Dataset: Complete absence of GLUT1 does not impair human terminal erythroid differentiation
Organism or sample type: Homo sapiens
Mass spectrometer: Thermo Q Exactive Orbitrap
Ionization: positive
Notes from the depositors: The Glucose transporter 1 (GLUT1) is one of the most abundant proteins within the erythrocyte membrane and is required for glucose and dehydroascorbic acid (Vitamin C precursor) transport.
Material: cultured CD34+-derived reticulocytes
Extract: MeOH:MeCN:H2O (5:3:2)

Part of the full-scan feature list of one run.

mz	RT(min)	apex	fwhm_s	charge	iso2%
79.055	0.05	8.0e3	13	-	-
146.081	0.08	7.0e3	5	-	-
609.091	0.09	8.9e3	5	-	-
127.972	0.09	8.0e3	6	-	-
142.939	0.09	6.7e3	4	-	-
90.009	0.11	1.6e4	5	-	-
611.185	0.11	8.4e3	10	-	-
195.138	0.11	8.2e3	7	-	-
145.122	0.11	7.1e3	3	-	-
181.122	0.11	6.6e3	5	-	-
111.117	0.12	6.7e3	3	-	-
113.091	0.14	6.8e3	4	-	-
101.012	0.14	8.4e3	7	-	-
160.965	0.14	6.4e3	3	-	-
103.039	0.15	8.9e3	4	-	-
112.040	0.15	7.4e3	7	-	-
91.028	0.16	1.2e4	9	-	-
141.127	0.16	1.2e4	5	-	-
163.075	0.16	8.2e3	14	-	-
111.010	0.16	8.2e3	22	-	-
269.247	0.16	7.5e3	3	-	-
70.074	0.16	7.3e3	9	-	-
152.047	0.16	6.2e3	7	-	-
193.122	0.18	6.4e3	4	-	-
90.009	0.19	1.4e4	5	-	-
74.069	0.19	7.7e3	3	-	-
135.081	0.19	7.2e3	4	-	-
173.117	0.19	6.7e3	4	-	-
609.092	0.20	8.1e3	10	-	-
226.954	0.20	7.7e3	5	-	-
135.970	0.20	7.1e3	8	-	-
87.506	0.21	1.3e4	5	-	-
139.050	0.21	8.3e3	7	-	-
629.194	0.21	8.3e3	4	-	-
156.991	0.21	7.4e3	9	-	-
221.084	0.21	7.4e3	7	-	-
195.101	0.22	1.4e4	11	-	-
111.117	0.23	7.5e3	10	-	-
179.107	0.23	6.9e3	5	-	-
596.136	0.25	8.2e3	10	-	-
119.086	0.25	7.6e3	12	-	-
122.060	0.25	6.7e3	5	-	-
87.506	0.26	1.2e4	5	-	-
106.050	0.26	1.0e4	19	-	-
703.213	0.26	7.8e3	6	-	-
127.050	0.28	9.9e3	12	-	-
81.015	0.28	8.4e3	8	-	-
508.188	0.28	8.0e3	7	-	-
193.122	0.28	7.0e3	9	-	-
153.948	0.29	1.0e4	14	-	-
759.221	0.29	9.3e3	19	-	-
155.070	0.29	9.0e3	3	-	-
159.946	0.29	8.3e3	12	-	-
70.074	0.29	8.2e3	12	-	-
145.122	0.29	6.6e3	6	-	-
195.101	0.30	1.6e4	11	-	-
152.071	0.30	1.0e4	9	-	-
97.992	0.30	9.6e3	22	-	-
155.081	0.30	8.9e3	12	-	-
98.048	0.30	7.0e3	8	-	-
112.040	0.31	7.0e3	4	-	-
79.055	0.32	8.1e3	4	-	-
118.943	0.32	7.3e3	5	-	-
87.506	0.33	1.3e4	3	-	-
256.263	0.33	7.0e3	5	-	-
149.953	0.33	2.3e4	17	-	-
151.950	0.33	1.5e4	17	-	-
90.977	0.33	7.4e3	19	-	-
629.195	0.34	9.5e3	11	-	-
116.082	0.34	6.7e3	3	-	-
186.076	0.35	7.9e3	9	-	-
128.082	0.35	7.6e3	5	-	-
87.506	0.36	1.1e4	3	-	-
142.086	0.37	8.3e3	12	-	-
99.014	0.38	4.4e4	23	-	-
91.051	0.38	1.1e4	25	-	-
611.185	0.38	7.6e3	10	-	-
183.989	0.38	7.4e3	4	-	-
112.051	0.39	9.6e3	15	-	-
133.097	0.39	8.6e3	14	-	-
684.203	0.39	8.6e3	10	-	-
226.955	0.39	8.5e3	5	-	-
88.113	0.39	8.5e3	9	-	-
238.107	0.40	1.0e4	20	-	-
129.935	0.40	8.8e3	13	-	-
172.169	0.40	7.8e3	11	-	-
148.953	0.40	6.5e3	5	-	-
555.176	0.41	8.3e3	19	-	-
90.009	0.42	1.3e4	14	-	-
87.506	0.42	1.3e4	6	-	-
232.980	0.42	9.5e3	13	-	-
165.091	0.42	7.8e3	6	-	-
91.055	0.42	7.4e3	7	-	-
163.075	0.44	1.2e4	8	-	-
97.010	0.44	7.9e3	6	-	-
91.028	0.45	9.5e3	11	-	-
129.052	0.45	8.7e3	23	-	-
156.991	0.46	8.6e3	4	-	-
142.939	0.46	8.0e3	6	-	-
186.185	0.47	7.1e3	9	-	-
